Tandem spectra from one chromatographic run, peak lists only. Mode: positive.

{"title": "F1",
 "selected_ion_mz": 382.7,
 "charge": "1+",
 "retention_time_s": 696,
 "MZ": [71.2, 85.2, 89.1, 107.2, 133.2, 177.3, 239.4, 333.5, 365.7, 366.7],
 "rel_int": [38, 20, 100, 13, 63, 17, 40, 14, 90, 16]}

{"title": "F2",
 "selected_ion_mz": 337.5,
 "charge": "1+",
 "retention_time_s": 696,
 "MZ": [71.2, 89.1, 107.2, 133.2, 173.5, 195.3, 305.5, 305.5, 321.6, 337.5],
 "rel_int": [8, 14, 8, 8, 10, 11, 9, 8, 13, 100]}

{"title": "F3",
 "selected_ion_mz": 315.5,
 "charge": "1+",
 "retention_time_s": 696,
 "MZ": [81.2, 95.2, 109.2, 121.2, 203.4, 239.4, 249.4, 257.4, 267.5, 268.5],
 "rel_int": [7, 8, 7, 6, 6, 33, 8, 5, 100, 12]}

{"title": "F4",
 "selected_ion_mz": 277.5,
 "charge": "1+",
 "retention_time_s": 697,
 "MZ": [57.1, 71.2, 85.2, 89.1, 133.2, 151.2, 157.3, 199.3, 245.4, 277.5],
 "rel_int": [31, 49, 24, 100, 19, 39, 16, 41, 74, 18]}

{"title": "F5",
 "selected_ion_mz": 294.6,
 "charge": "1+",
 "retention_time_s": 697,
 "MZ": [71.2, 89.1, 109.2, 149.3, 151.2, 235.4, 253.4, 263.4, 277.5, 277.5],
 "rel_int": [40, 91, 59, 78, 91, 100, 35, 89, 34, 40]}

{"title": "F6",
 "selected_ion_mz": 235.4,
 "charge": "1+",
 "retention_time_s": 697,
 "MZ": [81.2, 91.1, 95.2, 119.2, 133.2, 151.3, 189.4, 207.4, 217.4, 235.4],
 "rel_int": [20, 22, 29, 26, 58, 23, 66, 24, 19, 100]}

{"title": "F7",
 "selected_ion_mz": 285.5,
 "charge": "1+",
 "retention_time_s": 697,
 "MZ": [95.2, 119.2, 133.2, 189.4, 207.4, 217.4, 235.4, 253.4, 267.5, 271.5],
 "rel_int": [6, 6, 16, 26, 17, 12, 100, 22, 8, 9]}

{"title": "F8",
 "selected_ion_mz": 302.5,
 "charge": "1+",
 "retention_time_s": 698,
 "MZ": [133.2, 189.4, 207.4, 217.4, 235.4, 236.4, 253.4, 267.5, 271.5, 285.5],
 "rel_int": [10, 25, 17, 13, 100, 6, 32, 17, 23, 11]}

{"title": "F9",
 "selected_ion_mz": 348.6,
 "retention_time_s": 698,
 "MZ": [83.2, 111.2, 139.2, 143.2, 157.2, 171.3, 189.3, 199.4, 207.3, 307.5],
 "rel_int": [41, 37, 19, 23, 21, 21, 100, 27, 27, 92]}

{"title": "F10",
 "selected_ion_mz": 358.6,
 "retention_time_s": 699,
 "MZ": [111.2, 116.2, 125.2, 135.3, 139.2, 189.3, 203.3, 291.5, 309.5, 358.7],
 "rel_int": [38, 42, 36, 45, 44, 40, 52, 100, 63, 60]}

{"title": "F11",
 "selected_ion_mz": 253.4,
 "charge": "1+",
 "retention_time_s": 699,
 "MZ": [81.2, 95.2, 133.2, 179.3, 189.4, 193.4, 198.3, 207.4, 221.4, 235.4],
 "rel_int": [21, 21, 22, 100, 20, 24, 29, 17, 24, 90]}

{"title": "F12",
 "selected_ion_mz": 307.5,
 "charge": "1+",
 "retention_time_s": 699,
 "MZ": [81.2, 95.2, 109.2, 121.2, 173.5, 173.5, 247.4, 275.4, 289.5, 307.5],
 "rel_int": [18, 13, 19, 14, 27, 17, 15, 18, 19, 100]}

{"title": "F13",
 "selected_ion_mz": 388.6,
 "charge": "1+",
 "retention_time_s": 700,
 "MZ": [106.2, 150.2, 261.4, 279.5, 289.5, 290.5, 305.4, 307.5, 321.5, 329.5],
 "rel_int": [9, 100, 9, 13, 63, 10, 43, 25, 22, 9]}

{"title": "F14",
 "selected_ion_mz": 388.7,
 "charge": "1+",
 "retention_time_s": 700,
 "MZ": [150.2, 261.4, 279.5, 289.5, 290.5, 305.4, 307.5, 308.5, 321.5, 339.6],
 "rel_int": [100, 11, 42, 72, 13, 48, 85, 17, 31, 11]}

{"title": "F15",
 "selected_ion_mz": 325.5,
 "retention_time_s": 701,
 "MZ": [111.2, 153.2, 191.3, 209.3, 210.3, 237.3, 238.4, 269.4, 293.5, 325.5],
 "rel_int": [6, 9, 7, 100, 8, 80, 9, 23, 11, 8]}

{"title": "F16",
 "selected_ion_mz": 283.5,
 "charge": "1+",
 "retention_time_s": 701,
 "MZ": [95.2, 107.2, 109.2, 163.3, 181.3, 205.4, 233.4, 251.4, 269.4, 283.5],
 "rel_int": [93, 46, 73, 58, 95, 43, 46, 100, 74, 50]}

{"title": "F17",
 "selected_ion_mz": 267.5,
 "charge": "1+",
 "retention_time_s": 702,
 "MZ": [81.2, 95.2, 121.2, 173.5, 181.3, 190.4, 209.3, 236.4, 250.4, 251.4],
 "rel_int": [30, 29, 27, 28, 100, 30, 25, 80, 26, 47]}

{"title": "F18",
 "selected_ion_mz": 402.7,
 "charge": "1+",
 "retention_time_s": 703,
 "MZ": [121.2, 135.3, 173.5, 275.5, 303.5, 321.5, 322.5, 335.6, 336.6, 353.6],
 "rel_int": [18, 16, 17, 69, 89, 100, 17, 76, 19, 53]}

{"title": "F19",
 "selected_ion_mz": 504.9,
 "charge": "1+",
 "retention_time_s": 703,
 "MZ": [109.2, 109.2, 123.2, 173.5, 455.7, 469.7, 487.8, 487.8, 504.8, 504.9],
 "rel_int": [3, 4, 3, 12, 4, 4, 5, 3, 8, 100]}

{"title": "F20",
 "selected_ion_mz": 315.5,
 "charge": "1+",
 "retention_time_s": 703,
 "MZ": [95.2, 97.2, 113.2, 121.2, 163.3, 181.3, 223.4, 251.4, 267.5, 269.4],
 "rel_int": [10, 11, 10, 12, 11, 61, 18, 31, 14, 100]}

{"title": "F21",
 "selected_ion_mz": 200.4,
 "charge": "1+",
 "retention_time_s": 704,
 "MZ": [57.1, 88.2, 95.2, 102.2, 115.1, 118.1, 159.1, 173.5, 200.3, 200.4],
 "rel_int": [6, 11, 5, 10, 9, 14, 6, 11, 37, 100]}

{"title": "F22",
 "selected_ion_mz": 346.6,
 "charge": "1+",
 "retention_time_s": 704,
 "MZ": [81.2, 83.2, 95.2, 109.2, 123.2, 129.2, 173.3, 187.3, 251.4, 297.5],
 "rel_int": [20, 18, 22, 100, 22, 20, 31, 23, 33, 37]}

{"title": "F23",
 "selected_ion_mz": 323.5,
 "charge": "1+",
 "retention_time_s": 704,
 "MZ": [109.2, 173.5, 207.3, 249.4, 263.4, 264.4, 283.5, 291.4, 292.5, 323.5],
 "rel_int": [7, 9, 12, 9, 93, 10, 23, 100, 15, 26]}

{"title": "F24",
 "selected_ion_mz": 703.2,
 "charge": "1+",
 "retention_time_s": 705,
 "MZ": [87.1, 89.1, 117.2, 145.2, 146.2, 173.5, 173.6, 203.3, 503.8, 703.2],
 "rel_int": [8, 3, 5, 100, 9, 14, 5, 5, 4, 8]}

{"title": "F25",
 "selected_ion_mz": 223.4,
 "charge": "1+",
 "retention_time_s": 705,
 "MZ": [57.0, 98.1, 113.1, 114.1, 132.1, 142.1, 155.1, 156.1, 160.1, 183.2],
 "rel_int": [7, 11, 8, 100, 12, 56, 19, 8, 22, 21]}

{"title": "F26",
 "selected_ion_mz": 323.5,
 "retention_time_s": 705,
 "MZ": [109.2, 123.2, 209.4, 249.4, 263.4, 264.4, 283.5, 291.4, 292.5, 323.5],
 "rel_int": [17, 13, 18, 15, 100, 17, 61, 77, 14, 19]}

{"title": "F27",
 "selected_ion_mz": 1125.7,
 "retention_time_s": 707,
 "MZ": [173.5, 173.5, 211.5, 240.4, 359.4, 392.6, 490.6, 630.8, 650.8, 730.0],
 "rel_int": [6, 100, 6, 7, 7, 6, 9, 7, 6, 6]}

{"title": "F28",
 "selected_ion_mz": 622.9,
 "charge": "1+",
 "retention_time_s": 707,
 "MZ": [121.2, 169.3, 173.5, 432.7, 506.8, 507.8, 524.8, 525.8, 604.9, 622.9],
 "rel_int": [10, 6, 49, 7, 20, 8, 48, 23, 14, 100]}

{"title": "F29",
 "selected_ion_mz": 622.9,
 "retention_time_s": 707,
 "MZ": [109.2, 133.2, 173.5, 173.5, 203.9, 506.8, 524.8, 525.8, 604.9, 622.9],
 "rel_int": [8, 7, 28, 22, 6, 14, 39, 19, 12, 100]}

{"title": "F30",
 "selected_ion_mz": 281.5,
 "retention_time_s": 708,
 "MZ": [81.2, 95.2, 107.2, 109.2, 137.2, 173.5, 249.4, 249.4, 267.4, 281.5],
 "rel_int": [26, 35, 24, 20, 93, 26, 48, 52, 53, 100]}

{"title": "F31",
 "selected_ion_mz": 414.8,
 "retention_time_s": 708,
 "MZ": [99.1, 109.2, 121.2, 133.2, 171.3, 270.5, 383.6, 397.6, 414.8, 414.8],
 "rel_int": [76, 11, 9, 8, 68, 58, 8, 8, 41, 100]}

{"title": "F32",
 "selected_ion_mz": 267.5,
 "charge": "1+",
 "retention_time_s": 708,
 "MZ": [57.1, 95.2, 99.1, 119.2, 133.2, 137.2, 173.5, 189.4, 235.4, 267.5],
 "rel_int": [12, 14, 100, 13, 17, 25, 13, 22, 32, 19]}

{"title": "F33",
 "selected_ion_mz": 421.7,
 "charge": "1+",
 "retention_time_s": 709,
 "MZ": [109.2, 149.2, 173.5, 239.4, 375.6, 375.6, 383.6, 389.6, 407.6, 407.6],
 "rel_int": [76, 71, 72, 94, 100, 76, 73, 96, 96, 86]}

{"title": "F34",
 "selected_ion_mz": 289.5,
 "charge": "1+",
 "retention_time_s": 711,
 "MZ": [57.1, 95.2, 100.2, 156.3, 173.5, 247.4, 257.4, 289.5, 289.5, 289.6],
 "rel_int": [58, 14, 28, 39, 18, 22, 12, 100, 34, 48]}

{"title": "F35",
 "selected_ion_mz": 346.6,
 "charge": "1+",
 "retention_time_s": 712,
 "MZ": [81.2, 95.2, 109.2, 121.2, 135.3, 201.4, 219.4, 251.4, 265.4, 297.5],
 "rel_int": [29, 28, 24, 22, 23, 71, 76, 100, 28, 25]}

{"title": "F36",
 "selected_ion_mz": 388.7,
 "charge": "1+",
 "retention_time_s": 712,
 "MZ": [247.4, 261.4, 279.5, 289.5, 290.5, 307.5, 321.5, 322.5, 339.6, 353.6],
 "rel_int": [21, 10, 28, 100, 19, 16, 50, 12, 13, 9]}

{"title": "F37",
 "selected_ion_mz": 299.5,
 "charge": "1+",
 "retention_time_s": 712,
 "MZ": [69.1, 97.2, 109.2, 111.2, 155.3, 203.4, 221.4, 249.4, 267.5, 285.5],
 "rel_int": [48, 26, 25, 22, 23, 48, 100, 69, 25, 29]}

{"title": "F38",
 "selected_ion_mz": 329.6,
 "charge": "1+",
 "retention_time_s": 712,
 "MZ": [67.1, 81.2, 95.2, 109.2, 121.2, 135.3, 201.4, 219.4, 251.4, 281.5],
 "rel_int": [26, 74, 61, 46, 40, 33, 100, 87, 66, 25]}

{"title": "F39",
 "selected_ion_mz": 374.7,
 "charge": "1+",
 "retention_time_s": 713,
 "MZ": [95.2, 261.4, 279.5, 289.5, 293.5, 293.5, 307.5, 308.5, 339.6, 343.5],
 "rel_int": [36, 28, 33, 51, 65, 41, 100, 28, 41, 32]}

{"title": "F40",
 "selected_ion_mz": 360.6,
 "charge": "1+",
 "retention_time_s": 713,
 "MZ": [95.2, 109.2, 121.2, 173.5, 265.5, 273.4, 293.5, 311.5, 311.5, 329.5],
 "rel_int": [31, 36, 32, 56, 36, 34, 49, 33, 82, 100]}

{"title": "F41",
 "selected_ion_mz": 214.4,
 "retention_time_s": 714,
 "MZ": [57.1, 102.2, 130.3, 132.1, 158.3, 173.1, 173.5, 173.5, 214.4, 214.5],
 "rel_int": [11, 8, 18, 3, 12, 8, 4, 15, 100, 13]}

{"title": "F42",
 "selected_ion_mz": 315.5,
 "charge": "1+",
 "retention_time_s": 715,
 "MZ": [81.2, 95.2, 111.2, 121.2, 177.3, 195.4, 223.4, 251.4, 269.4, 270.4],
 "rel_int": [8, 11, 24, 7, 7, 32, 14, 25, 100, 8]}

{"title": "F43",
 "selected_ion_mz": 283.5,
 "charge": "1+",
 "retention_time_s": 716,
 "MZ": [83.1, 95.2, 111.2, 121.2, 195.3, 195.4, 223.4, 251.4, 269.4, 283.5],
 "rel_int": [23, 27, 58, 18, 50, 71, 25, 100, 51, 20]}

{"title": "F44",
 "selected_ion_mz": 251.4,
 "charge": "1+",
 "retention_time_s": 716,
 "MZ": [59.1, 67.1, 81.2, 83.1, 95.2, 109.2, 111.2, 121.2, 135.3, 251.4],
 "rel_int": [45, 82, 70, 31, 100, 35, 68, 32, 40, 29]}

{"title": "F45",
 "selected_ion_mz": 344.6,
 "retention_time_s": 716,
 "MZ": [81.2, 95.2, 109.2, 135.3, 149.3, 173.5, 231.4, 249.5, 277.5, 295.5],
 "rel_int": [43, 41, 54, 58, 37, 33, 31, 40, 39, 100]}

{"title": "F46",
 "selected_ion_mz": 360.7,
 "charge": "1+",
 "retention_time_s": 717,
 "MZ": [91.1, 95.2, 109.2, 173.5, 265.5, 268.6, 293.5, 311.5, 329.5, 360.7],
 "rel_int": [36, 8, 11, 10, 13, 24, 10, 13, 10, 100]}

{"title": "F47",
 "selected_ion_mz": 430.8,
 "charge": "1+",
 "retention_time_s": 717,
 "MZ": [81.2, 311.6, 312.6, 430.8, 430.8],
 "rel_int": [3, 100, 16, 45, 4]}

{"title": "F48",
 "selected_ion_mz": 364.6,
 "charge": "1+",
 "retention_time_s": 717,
 "MZ": [89.1, 97.2, 125.2, 151.2, 173.5, 229.4, 230.4, 259.4, 315.5, 333.5],
 "rel_int": [7, 7, 12, 7, 13, 100, 13, 9, 10, 8]}

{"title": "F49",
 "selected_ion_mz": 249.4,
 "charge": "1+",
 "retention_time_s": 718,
 "MZ": [81.2, 85.0, 93.2, 95.2, 107.2, 133.2, 193.3, 203.4, 221.4, 249.4],
 "rel_int": [18, 24, 24, 20, 15, 16, 48, 19, 14, 100]}

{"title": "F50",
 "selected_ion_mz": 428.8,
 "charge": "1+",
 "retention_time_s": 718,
 "MZ": [109.2, 173.5, 185.3, 186.3, 270.5, 271.6, 311.6, 317.6, 363.6, 381.6],
 "rel_int": [6, 11, 25, 20, 12, 23, 100, 8, 8, 6]}

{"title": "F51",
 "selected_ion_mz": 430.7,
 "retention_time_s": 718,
 "MZ": [109.2, 121.2, 173.5, 311.6, 312.6, 317.6, 363.6, 381.6, 430.8, 430.8],
 "rel_int": [7, 6, 7, 100, 13, 9, 7, 6, 40, 6]}

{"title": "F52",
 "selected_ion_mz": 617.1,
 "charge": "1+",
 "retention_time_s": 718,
 "MZ": [85.2, 89.1, 117.2, 133.2, 173.5, 177.3, 229.4, 600.0, 601.0, 617.1],
 "rel_int": [25, 100, 14, 73, 18, 29, 16, 53, 22, 60]}

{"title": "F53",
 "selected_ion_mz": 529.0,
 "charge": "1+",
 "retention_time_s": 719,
 "MZ": [89.1, 133.2, 177.3, 270.5, 271.6, 285.5, 286.5, 327.5, 511.9, 529.0],
 "rel_int": [13, 12, 6, 63, 15, 39, 6, 5, 5, 100]}

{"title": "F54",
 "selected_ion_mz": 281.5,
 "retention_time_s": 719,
 "MZ": [81.2, 95.2, 109.2, 121.2, 173.5, 203.4, 221.4, 249.4, 253.5, 281.5],
 "rel_int": [22, 37, 24, 22, 23, 19, 21, 100, 28, 71]}

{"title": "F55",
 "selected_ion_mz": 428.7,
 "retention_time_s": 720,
 "MZ": [88.2, 93.2, 109.2, 157.3, 185.3, 237.4, 270.5, 387.6, 428.7, 428.8],
 "rel_int": [6, 5, 5, 5, 49, 5, 49, 4, 5, 100]}

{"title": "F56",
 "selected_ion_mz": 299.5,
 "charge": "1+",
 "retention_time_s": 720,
 "MZ": [133.2, 147.3, 203.4, 213.4, 221.4, 231.4, 249.4, 250.4, 267.5, 285.5],
 "rel_int": [5, 7, 15, 7, 17, 10, 100, 7, 25, 8]}

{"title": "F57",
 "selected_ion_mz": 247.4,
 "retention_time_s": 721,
 "MZ": [131.2, 145.2, 159.3, 163.3, 173.5, 191.3, 201.4, 205.3, 219.4, 247.4],
 "rel_int": [17, 67, 57, 14, 13, 29, 53, 15, 12, 100]}

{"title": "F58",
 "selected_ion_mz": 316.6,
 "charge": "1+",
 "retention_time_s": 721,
 "MZ": [203.4, 221.4, 231.4, 249.4, 250.4, 267.5, 281.5, 285.5, 299.5, 316.6],
 "rel_int": [15, 17, 10, 100, 11, 35, 12, 19, 10, 8]}

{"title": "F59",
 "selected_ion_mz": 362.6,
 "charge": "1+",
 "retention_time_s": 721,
 "MZ": [83.2, 111.2, 125.2, 143.2, 157.2, 175.3, 189.3, 203.3, 321.5, 331.5],
 "rel_int": [33, 39, 37, 29, 23, 26, 100, 72, 34, 24]}

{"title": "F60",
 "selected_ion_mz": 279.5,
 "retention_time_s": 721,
 "MZ": [145.2, 159.3, 191.3, 201.2, 201.4, 205.3, 219.3, 219.4, 247.4, 279.4],
 "rel_int": [22, 20, 13, 7, 22, 8, 21, 8, 100, 55]}

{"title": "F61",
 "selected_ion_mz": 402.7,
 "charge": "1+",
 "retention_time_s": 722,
 "MZ": [173.5, 275.5, 293.5, 303.5, 304.5, 321.5, 322.5, 335.6, 353.6, 371.6],
 "rel_int": [10, 13, 51, 41, 8, 100, 18, 31, 19, 10]}

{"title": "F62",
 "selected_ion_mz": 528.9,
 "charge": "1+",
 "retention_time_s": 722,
 "MZ": [71.2, 85.2, 89.1, 133.2, 173.5, 177.3, 511.9, 512.9, 528.9, 529.0],
 "rel_int": [22, 24, 100, 69, 24, 24, 62, 30, 30, 39]}

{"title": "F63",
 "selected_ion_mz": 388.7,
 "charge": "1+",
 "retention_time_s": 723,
 "MZ": [81.2, 93.2, 95.1, 95.2, 109.2, 121.2, 173.5, 259.4, 303.5, 321.6],
 "rel_int": [26, 19, 100, 27, 24, 20, 22, 19, 17, 17]}

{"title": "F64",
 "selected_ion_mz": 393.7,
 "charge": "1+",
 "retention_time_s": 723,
 "MZ": [95.2, 107.2, 109.2, 119.2, 121.2, 133.2, 195.3, 393.6, 393.6, 393.7],
 "rel_int": [12, 12, 11, 93, 13, 11, 23, 15, 39, 100]}

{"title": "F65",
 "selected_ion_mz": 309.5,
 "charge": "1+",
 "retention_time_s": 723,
 "MZ": [59.1, 109.2, 121.2, 151.2, 173.5, 203.4, 221.4, 249.4, 277.5, 278.5],
 "rel_int": [11, 9, 9, 9, 10, 8, 27, 46, 100, 10]}

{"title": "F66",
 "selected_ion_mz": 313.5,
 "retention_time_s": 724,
 "MZ": [95.2, 109.2, 173.5, 217.4, 235.4, 245.4, 263.5, 281.5, 313.5, 313.7],
 "rel_int": [12, 11, 11, 10, 11, 15, 60, 26, 39, 100]}

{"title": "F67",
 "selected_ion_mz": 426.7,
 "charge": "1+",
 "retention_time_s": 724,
 "MZ": [105.1, 121.2, 121.2, 149.2, 150.2, 163.2, 229.4, 243.4, 244.4, 385.6],
 "rel_int": [28, 8, 9, 100, 8, 47, 26, 91, 13, 7]}

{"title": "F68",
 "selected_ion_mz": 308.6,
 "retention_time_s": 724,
 "MZ": [59.1, 71.2, 85.2, 89.1, 133.2, 147.3, 151.2, 221.4, 249.4, 277.5],
 "rel_int": [21, 22, 19, 72, 14, 12, 100, 21, 51, 90]}

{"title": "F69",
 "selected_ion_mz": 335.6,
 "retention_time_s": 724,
 "MZ": [71.2, 89.1, 119.2, 133.2, 173.5, 195.3, 259.4, 303.5, 317.5, 335.6],
 "rel_int": [15, 50, 15, 24, 24, 31, 18, 15, 22, 100]}

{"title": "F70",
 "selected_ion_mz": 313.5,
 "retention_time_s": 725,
 "MZ": [81.2, 95.2, 217.4, 235.4, 245.4, 253.5, 263.5, 281.5, 313.5, 313.7],
 "rel_int": [17, 18, 23, 19, 21, 19, 100, 54, 38, 88]}

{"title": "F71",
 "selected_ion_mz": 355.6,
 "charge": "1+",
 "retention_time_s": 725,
 "MZ": [83.2, 95.2, 99.1, 101.2, 109.2, 143.2, 199.3, 255.4, 299.5, 355.6],
 "rel_int": [22, 9, 23, 12, 23, 15, 100, 35, 14, 17]}

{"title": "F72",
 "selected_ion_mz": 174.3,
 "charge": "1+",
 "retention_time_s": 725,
 "MZ": [106.2, 117.2, 118.2, 131.2, 132.2, 144.2, 145.2, 158.3, 159.3, 174.3],
 "rel_int": [3, 2, 12, 3, 29, 8, 7, 7, 9, 100]}

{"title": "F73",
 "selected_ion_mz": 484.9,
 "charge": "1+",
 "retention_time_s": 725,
 "MZ": [71.2, 85.2, 89.1, 133.2, 177.3, 229.4, 327.5, 467.8, 468.8, 484.9],
 "rel_int": [16, 21, 100, 61, 23, 15, 21, 56, 19, 20]}

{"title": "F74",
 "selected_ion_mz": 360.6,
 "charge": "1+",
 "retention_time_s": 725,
 "MZ": [67.1, 95.2, 109.2, 123.2, 173.3, 173.5, 187.3, 251.4, 265.5, 311.5],
 "rel_int": [14, 28, 100, 15, 32, 31, 18, 15, 46, 55]}

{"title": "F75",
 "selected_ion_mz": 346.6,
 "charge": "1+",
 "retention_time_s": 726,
 "MZ": [95.2, 113.2, 195.4, 237.4, 247.4, 265.4, 269.5, 283.5, 284.5, 297.5],
 "rel_int": [4, 4, 21, 10, 8, 30, 5, 100, 13, 23]}

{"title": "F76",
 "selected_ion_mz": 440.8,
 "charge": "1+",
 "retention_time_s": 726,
 "MZ": [71.2, 85.2, 89.1, 133.2, 173.5, 177.3, 229.4, 283.5, 423.8, 424.8],
 "rel_int": [23, 22, 100, 58, 7, 18, 15, 26, 84, 17]}

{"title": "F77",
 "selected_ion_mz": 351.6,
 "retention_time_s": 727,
 "MZ": [71.2, 85.2, 89.1, 130.2, 133.2, 173.5, 195.3, 319.5, 335.6, 351.6],
 "rel_int": [16, 19, 69, 8, 30, 10, 36, 8, 73, 100]}

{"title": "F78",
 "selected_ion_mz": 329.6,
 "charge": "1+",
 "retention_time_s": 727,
 "MZ": [81.2, 95.2, 195.4, 237.4, 247.4, 263.5, 265.4, 281.5, 283.5, 329.5],
 "rel_int": [16, 19, 49, 21, 21, 14, 73, 44, 100, 19]}

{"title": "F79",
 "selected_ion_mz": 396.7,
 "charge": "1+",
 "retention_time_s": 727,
 "MZ": [71.2, 85.2, 89.1, 130.2, 133.2, 177.3, 229.4, 239.4, 379.7, 380.7],
 "rel_int": [26, 29, 100, 11, 63, 13, 10, 39, 83, 18]}

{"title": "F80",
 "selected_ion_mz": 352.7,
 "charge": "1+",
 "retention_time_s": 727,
 "MZ": [71.2, 85.2, 89.1, 133.2, 151.2, 177.3, 195.3, 229.4, 335.6, 336.6],
 "rel_int": [24, 25, 100, 38, 5, 11, 47, 6, 76, 15]}

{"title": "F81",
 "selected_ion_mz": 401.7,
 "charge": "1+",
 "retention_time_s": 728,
 "MZ": [109.2, 127.2, 201.3, 303.5, 335.6, 353.6, 371.6, 401.6, 401.6, 401.7],
 "rel_int": [5, 5, 8, 6, 15, 5, 7, 5, 9, 100]}

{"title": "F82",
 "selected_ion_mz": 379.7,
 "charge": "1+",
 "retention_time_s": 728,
 "MZ": [89.1, 95.2, 109.2, 133.2, 169.3, 173.5, 195.3, 213.4, 347.6, 379.6],
 "rel_int": [38, 12, 16, 21, 26, 14, 16, 58, 16, 100]}

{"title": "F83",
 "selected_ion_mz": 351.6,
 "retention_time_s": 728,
 "MZ": [71.2, 85.2, 89.1, 133.2, 151.2, 173.5, 177.3, 195.3, 335.6, 351.6],
 "rel_int": [20, 26, 100, 47, 8, 9, 10, 46, 95, 27]}

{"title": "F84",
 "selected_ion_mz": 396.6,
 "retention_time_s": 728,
 "MZ": [71.2, 85.2, 89.1, 109.2, 133.2, 169.3, 177.3, 239.4, 379.7, 380.7],
 "rel_int": [22, 23, 100, 8, 58, 23, 9, 37, 85, 8]}

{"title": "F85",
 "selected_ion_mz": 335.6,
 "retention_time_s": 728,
 "MZ": [71.2, 85.2, 89.1, 107.2, 130.2, 133.2, 177.3, 195.3, 335.6, 335.6],
 "rel_int": [27, 25, 100, 8, 11, 36, 8, 33, 18, 15]}

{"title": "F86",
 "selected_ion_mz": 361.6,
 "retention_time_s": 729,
 "MZ": [111.2, 115.2, 129.2, 129.2, 143.2, 161.2, 266.5, 312.5, 331.5, 361.6],
 "rel_int": [85, 58, 46, 61, 61, 49, 46, 38, 57, 100]}

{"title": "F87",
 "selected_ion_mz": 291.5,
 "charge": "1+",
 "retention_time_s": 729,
 "MZ": [57.1, 71.2, 85.2, 89.1, 107.2, 130.2, 133.2, 151.2, 173.5, 291.5],
 "rel_int": [43, 38, 26, 100, 6, 13, 22, 45, 3, 4]}

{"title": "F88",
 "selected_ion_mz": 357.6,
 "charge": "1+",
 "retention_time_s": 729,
 "MZ": [81.2, 95.2, 109.2, 121.2, 165.3, 173.5, 227.4, 228.4, 357.6, 357.6],
 "rel_int": [5, 7, 8, 11, 7, 5, 14, 17, 10, 100]}

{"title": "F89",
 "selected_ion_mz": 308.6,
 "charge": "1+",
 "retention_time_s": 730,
 "MZ": [59.1, 71.2, 85.2, 89.1, 130.2, 133.2, 151.2, 173.5, 277.5, 291.5],
 "rel_int": [9, 35, 31, 100, 12, 36, 93, 19, 20, 46]}

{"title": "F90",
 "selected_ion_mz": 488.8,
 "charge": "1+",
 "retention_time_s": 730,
 "MZ": [89.1, 95.2, 133.2, 173.5, 173.5, 359.6, 457.7, 471.8, 488.8, 488.8],
 "rel_int": [38, 27, 31, 32, 100, 37, 24, 34, 26, 28]}

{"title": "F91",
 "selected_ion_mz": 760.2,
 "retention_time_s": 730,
 "MZ": [145.2, 147.1, 173.5, 173.5, 361.6, 362.6, 383.0, 421.7, 422.7, 760.1],
 "rel_int": [5, 4, 32, 5, 100, 24, 3, 40, 12, 5]}

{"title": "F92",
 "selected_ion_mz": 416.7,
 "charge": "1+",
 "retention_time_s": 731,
 "MZ": [199.3, 289.5, 299.5, 307.5, 317.5, 335.6, 336.6, 349.6, 367.6, 399.6],
 "rel_int": [20, 32, 22, 19, 72, 100, 17, 43, 23, 21]}

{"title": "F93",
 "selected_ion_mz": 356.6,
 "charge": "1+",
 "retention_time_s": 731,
 "MZ": [89.1, 93.2, 109.2, 121.2, 133.2, 139.2, 165.3, 173.5, 227.4, 228.4],
 "rel_int": [21, 6, 3, 40, 12, 5, 31, 8, 100, 13]}

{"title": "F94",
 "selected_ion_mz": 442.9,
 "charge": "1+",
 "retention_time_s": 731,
 "MZ": [81.2, 88.2, 133.2, 171.3, 199.4, 206.2, 270.5, 271.6, 442.7, 442.9],
 "rel_int": [4, 6, 5, 5, 57, 5, 45, 7, 13, 100]}

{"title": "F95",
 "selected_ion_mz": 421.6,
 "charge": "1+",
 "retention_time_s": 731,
 "MZ": [147.1, 188.2, 203.2, 221.3, 262.3, 321.5, 322.5, 421.6],
 "rel_int": [20, 2, 3, 7, 1, 26, 3, 100]}

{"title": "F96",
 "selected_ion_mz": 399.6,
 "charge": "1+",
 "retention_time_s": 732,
 "MZ": [83.2, 99.1, 101.2, 142.3, 143.2, 199.3, 200.3, 299.5, 300.5, 399.6],
 "rel_int": [17, 8, 13, 5, 12, 100, 6, 73, 11, 22]}

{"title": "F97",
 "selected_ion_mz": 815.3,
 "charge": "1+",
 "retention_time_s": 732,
 "MZ": [101.2, 173.5, 173.5, 199.3, 200.3, 299.5, 300.5, 399.6, 400.7],
 "rel_int": [3, 9, 3, 52, 3, 58, 13, 100, 43]}

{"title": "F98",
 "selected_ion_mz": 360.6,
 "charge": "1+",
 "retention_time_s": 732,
 "MZ": [81.2, 95.2, 109.2, 135.3, 215.4, 233.4, 261.4, 265.5, 279.5, 311.5],
 "rel_int": [30, 33, 29, 19, 53, 57, 27, 100, 45, 41]}

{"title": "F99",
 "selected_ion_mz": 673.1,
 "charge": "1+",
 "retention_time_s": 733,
 "MZ": [87.1, 89.1, 135.2, 145.2, 146.2, 173.5, 173.5, 274.5, 673.0, 673.1],
 "rel_int": [8, 6, 4, 100, 5, 6, 26, 9, 6, 23]}

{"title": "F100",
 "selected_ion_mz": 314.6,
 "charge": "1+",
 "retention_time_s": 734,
 "MZ": [81.2, 95.2, 107.2, 130.3, 173.5, 254.5, 264.5, 282.5, 283.5, 314.6],
 "rel_int": [12, 10, 10, 71, 23, 24, 21, 100, 10, 42]}

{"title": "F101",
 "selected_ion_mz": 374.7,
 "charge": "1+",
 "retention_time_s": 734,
 "MZ": [95.2, 109.2, 173.5, 265.5, 279.5, 289.5, 325.5, 325.6, 343.6, 374.6],
 "rel_int": [97, 60, 78, 49, 87, 52, 54, 100, 49, 52]}

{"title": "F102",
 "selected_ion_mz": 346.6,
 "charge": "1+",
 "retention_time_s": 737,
 "MZ": [81.2, 95.2, 111.2, 191.4, 209.4, 237.4, 265.4, 283.5, 284.5, 297.5],
 "rel_int": [4, 6, 12, 4, 20, 13, 23, 100, 14, 20]}

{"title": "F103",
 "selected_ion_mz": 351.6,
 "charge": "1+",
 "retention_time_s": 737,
 "MZ": [81.2, 95.2, 109.2, 173.5, 291.5, 301.5, 319.5, 333.6, 351.6, 351.6],
 "rel_int": [3, 3, 3, 5, 3, 3, 7, 3, 100, 11]}

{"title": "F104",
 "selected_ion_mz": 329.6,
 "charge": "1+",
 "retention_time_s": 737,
 "MZ": [95.2, 111.2, 169.3, 209.4, 229.4, 237.4, 246.4, 265.4, 270.5, 283.5],
 "rel_int": [20, 23, 96, 31, 45, 19, 33, 32, 44, 100]}

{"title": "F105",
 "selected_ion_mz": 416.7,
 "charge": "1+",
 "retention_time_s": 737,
 "MZ": [81.2, 109.2, 173.5, 289.5, 307.5, 317.5, 335.6, 349.6, 367.6, 416.7],
 "rel_int": [19, 20, 27, 41, 36, 100, 63, 86, 41, 19]}

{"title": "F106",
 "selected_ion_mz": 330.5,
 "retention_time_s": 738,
 "MZ": [90.1, 135.3, 169.3, 186.3, 229.4, 235.4, 246.4, 263.5, 270.5, 281.5],
 "rel_int": [12, 14, 100, 18, 48, 11, 27, 23, 29, 10]}

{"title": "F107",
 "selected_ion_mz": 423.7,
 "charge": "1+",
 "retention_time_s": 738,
 "MZ": [89.1, 95.2, 109.2, 133.2, 163.2, 173.5, 227.4, 239.4, 423.6, 423.7],
 "rel_int": [23, 10, 10, 19, 29, 20, 19, 36, 11, 100]}

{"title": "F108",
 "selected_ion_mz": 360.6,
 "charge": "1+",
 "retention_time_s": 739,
 "MZ": [81.2, 95.2, 135.3, 215.4, 233.4, 261.4, 265.5, 279.5, 297.5, 311.5],
 "rel_int": [26, 35, 20, 40, 41, 25, 100, 33, 24, 37]}

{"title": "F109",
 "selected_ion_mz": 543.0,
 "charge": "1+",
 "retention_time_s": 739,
 "MZ": [89.1, 133.2, 173.5, 177.3, 254.4, 371.6, 372.6, 494.8, 542.9, 543.0],
 "rel_int": [79, 67, 35, 25, 100, 49, 19, 15, 14, 13]}

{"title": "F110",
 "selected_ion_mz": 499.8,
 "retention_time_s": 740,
 "MZ": [89.1, 95.2, 121.2, 133.2, 328.5, 433.7, 483.8, 499.7, 499.8, 499.8],
 "rel_int": [18, 14, 15, 13, 13, 15, 13, 13, 54, 100]}

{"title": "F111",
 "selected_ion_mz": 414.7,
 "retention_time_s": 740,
 "MZ": [95.2, 107.2, 109.2, 121.2, 173.5, 213.3, 226.4, 347.6, 365.6, 373.6],
 "rel_int": [34, 27, 39, 28, 100, 25, 28, 62, 37, 25]}

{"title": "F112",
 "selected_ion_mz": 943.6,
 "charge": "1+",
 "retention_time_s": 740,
 "MZ": [160.9, 173.5, 173.5, 173.5, 173.5, 272.7, 346.8, 421.6, 521.2, 579.2],
 "rel_int": [11, 10, 15, 38, 100, 12, 10, 10, 11, 12]}

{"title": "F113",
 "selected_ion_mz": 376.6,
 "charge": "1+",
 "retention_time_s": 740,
 "MZ": [83.2, 111.2, 125.2, 139.2, 157.2, 189.3, 203.3, 217.4, 335.6, 345.6],
 "rel_int": [29, 29, 26, 20, 21, 100, 59, 30, 30, 29]}

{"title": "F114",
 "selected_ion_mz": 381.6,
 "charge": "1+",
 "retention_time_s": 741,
 "MZ": [95.2, 107.2, 121.2, 133.2, 135.3, 331.6, 349.6, 359.4, 381.6, 381.6],
 "rel_int": [7, 5, 5, 6, 7, 8, 7, 7, 100, 13]}

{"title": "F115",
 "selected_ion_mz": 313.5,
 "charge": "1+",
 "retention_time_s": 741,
 "MZ": [69.1, 95.2, 109.2, 165.3, 217.4, 235.4, 245.4, 263.5, 264.5, 281.5],
 "rel_int": [5, 6, 5, 6, 8, 18, 7, 100, 10, 11]}

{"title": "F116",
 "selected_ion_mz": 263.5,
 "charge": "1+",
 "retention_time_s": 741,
 "MZ": [81.2, 95.2, 107.2, 151.3, 207.3, 217.4, 235.4, 245.4, 263.4, 263.5],
 "rel_int": [22, 19, 18, 19, 27, 18, 42, 21, 75, 100]}

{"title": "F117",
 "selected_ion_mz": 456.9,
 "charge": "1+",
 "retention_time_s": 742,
 "MZ": [88.2, 95.2, 109.2, 185.3, 213.4, 270.5, 298.6, 456.7, 456.8, 456.9],
 "rel_int": [10, 6, 7, 14, 45, 37, 13, 6, 11, 100]}

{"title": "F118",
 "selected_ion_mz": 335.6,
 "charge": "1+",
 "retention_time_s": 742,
 "MZ": [69.1, 89.1, 95.2, 109.2, 111.2, 121.2, 157.3, 173.5, 335.6, 335.6],
 "rel_int": [9, 10, 10, 14, 8, 9, 9, 19, 100, 19]}

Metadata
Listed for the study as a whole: Synechococcus, environmental samples
Mass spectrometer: Orbitrap ID-X
Preparation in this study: Solid-phase extraction (PPL) of marine DOM and algal extracts; LC-MS/MS on Orbitrap ID-X, positive mode, data-dependent MS2.
Method: Orbitrap ID-X, positive mode, MS2
Extract: PPL solid-phase extraction
Material: marine dissolved organic matter
Study: DOM Interlab-LCMS 2021 - lab13
